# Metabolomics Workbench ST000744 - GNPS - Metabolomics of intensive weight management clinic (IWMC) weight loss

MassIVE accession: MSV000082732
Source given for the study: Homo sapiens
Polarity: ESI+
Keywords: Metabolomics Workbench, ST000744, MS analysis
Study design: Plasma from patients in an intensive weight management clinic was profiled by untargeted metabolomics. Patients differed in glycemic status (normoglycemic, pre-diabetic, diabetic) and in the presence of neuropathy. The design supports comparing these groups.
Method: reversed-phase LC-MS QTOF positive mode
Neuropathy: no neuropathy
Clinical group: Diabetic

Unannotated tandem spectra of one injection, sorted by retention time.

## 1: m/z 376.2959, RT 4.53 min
strong (>30%): 341.306 359.308 256.970 359.331
medium (5-30%): 267.161 267.263 341.269 267.278 88.115 341.213 315.997

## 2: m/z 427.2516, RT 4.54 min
strong (>30%): 427.251
medium (5-30%): 179.001 247.063 164.984 329.135 194.997
weak (<5%): 410.400 180.985 261.078 263.062 180.975 345.179 105.028 185.117 289.189 88.111 225.226 382.971 205.009 151.148 129.056 410.322 410.366 235.140

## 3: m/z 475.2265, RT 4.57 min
strong (>30%): 419.165 475.225
medium (5-30%): 418.162 417.155 363.101 147.021
weak (<5%): 362.102 307.040 335.180 148.025 147.117 149.025 306.034 229.005 389.153

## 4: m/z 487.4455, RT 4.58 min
strong (>30%): 487.449 59.062 97.075
medium (5-30%): 427.261 367.283 427.226 469.355 157.098 123.079 88.111

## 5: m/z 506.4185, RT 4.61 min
strong (>30%): 88.116 489.229 433.147 433.248 489.210 489.301 377.192
medium (5-30%): 321.041 489.329 453.209 377.093 377.119 377.070 429.261 233.155 88.083 321.023
weak (<5%): 386.296

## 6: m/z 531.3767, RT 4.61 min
strong (>30%): 496.405 59.063 529.681 513.455
medium (5-30%): 529.702 119.084 109.103

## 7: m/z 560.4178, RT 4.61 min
strong (>30%): 560.421
medium (5-30%): 88.115
weak (<5%): 543.371 313.268

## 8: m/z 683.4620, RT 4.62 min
strong (>30%): 623.316
medium (5-30%): 622.313 567.252 511.191 510.187 566.252
weak (<5%): 621.308 336.182 509.185 455.126

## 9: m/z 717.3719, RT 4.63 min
strong (>30%): 717.373 97.076 184.074
weak (<5%): 621.311 699.522 699.589 643.293 697.341 681.510 681.530 659.259 621.337 700.384

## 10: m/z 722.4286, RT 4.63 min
strong (>30%): 722.424 621.309 102.129
medium (5-30%): 509.185
weak (<5%): 565.246

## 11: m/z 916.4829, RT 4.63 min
strong (>30%): 621.309 638.334
medium (5-30%): 916.483 565.247
weak (<5%): 509.182

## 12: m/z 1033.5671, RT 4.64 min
strong (>30%): 1033.564 643.289 413.264

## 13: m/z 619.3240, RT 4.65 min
strong (>30%): 509.183 184.073 308.220 557.294

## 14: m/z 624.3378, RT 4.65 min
strong (>30%): 512.193 568.255 511.190
medium (5-30%): 567.252 456.132 455.127 510.188 224.054 280.117 337.184 336.183 223.053 281.122 454.124 225.057 272.209 279.113 338.184 273.211 282.123 435.158 335.173
weak (<5%): 271.206 399.071 436.163 400.067 274.213

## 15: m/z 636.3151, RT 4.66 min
strong (>30%): 621.309 565.243
medium (5-30%): 619.314 619.278 509.190 219.177 601.517 565.260
weak (<5%): 219.187

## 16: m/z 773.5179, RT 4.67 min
strong (>30%): 773.529 219.173
medium (5-30%): 153.138 191.143 184.075
weak (<5%): 756.488 643.284 622.319 153.102 756.514 621.304 203.143 743.300 153.069 185.079

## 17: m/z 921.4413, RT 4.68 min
strong (>30%): 643.291 921.441
medium (5-30%): 301.141

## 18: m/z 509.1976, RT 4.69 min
strong (>30%): 453.119 223.051
medium (5-30%): 397.056 279.113 241.063 297.125 205.040
weak (<5%): 175.014 143.086 141.070 159.079 507.568

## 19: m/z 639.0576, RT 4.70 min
strong (>30%): 622.311 566.248
medium (5-30%): 510.186 509.183 621.308 565.246 454.125 336.180 453.121 335.176 279.114 272.208 223.051 280.117 271.205
weak (<5%): 623.949 224.054 215.142 620.332 398.063 216.146

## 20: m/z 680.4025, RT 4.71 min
strong (>30%): 621.310 59.063
medium (5-30%): 509.184 565.243 622.313
weak (<5%): 453.120 335.177 678.194 60.066 279.115 271.206 223.051

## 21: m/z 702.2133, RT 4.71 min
strong (>30%): 702.212 644.295 643.291 371.100 355.070
medium (5-30%): 429.088 445.120 341.018 281.051 667.174 223.065 297.082 266.998
weak (<5%): 519.136 207.033 651.143 315.089 685.205

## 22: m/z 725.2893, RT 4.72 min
strong (>30%): 643.290 725.289
medium (5-30%): 624.317 684.235
weak (<5%): 623.321 102.128 622.313

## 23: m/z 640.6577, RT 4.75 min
strong (>30%): 623.315
medium (5-30%): 511.190 567.253 510.187
weak (<5%): 566.249 455.127 454.125 622.311 336.180 280.116 337.181

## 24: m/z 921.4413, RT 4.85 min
strong (>30%): 921.440 643.289 301.141

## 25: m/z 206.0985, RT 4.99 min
strong (>30%): 150.024 149.023
medium (5-30%): 164.952 125.096 122.032 104.994 88.115 119.087 116.053
weak (<5%): 127.959 102.128

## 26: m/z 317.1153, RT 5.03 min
strong (>30%): 317.115
medium (5-30%): 256.966
weak (<5%): 128.951 299.198 86.101

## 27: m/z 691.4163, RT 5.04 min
strong (>30%): 413.265 691.411 301.142

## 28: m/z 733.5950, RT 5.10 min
strong (>30%): 675.542
medium (5-30%): 184.073 733.595

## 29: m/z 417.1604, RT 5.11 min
strong (>30%): 417.156 357.250
medium (5-30%): 348.244 335.171 357.753 162.945 223.045 228.999
weak (<5%): 184.075 159.077 400.336 400.356 222.021 236.239 279.109 147.117 390.170 387.279 361.086 358.254 357.771 301.137 151.075 239.148 57.073 149.018 133.061 215.141

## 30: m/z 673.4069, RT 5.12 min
strong (>30%): 184.071 59.061 617.444 615.517 73.073
medium (5-30%): 145.122 119.088 673.412 153.087
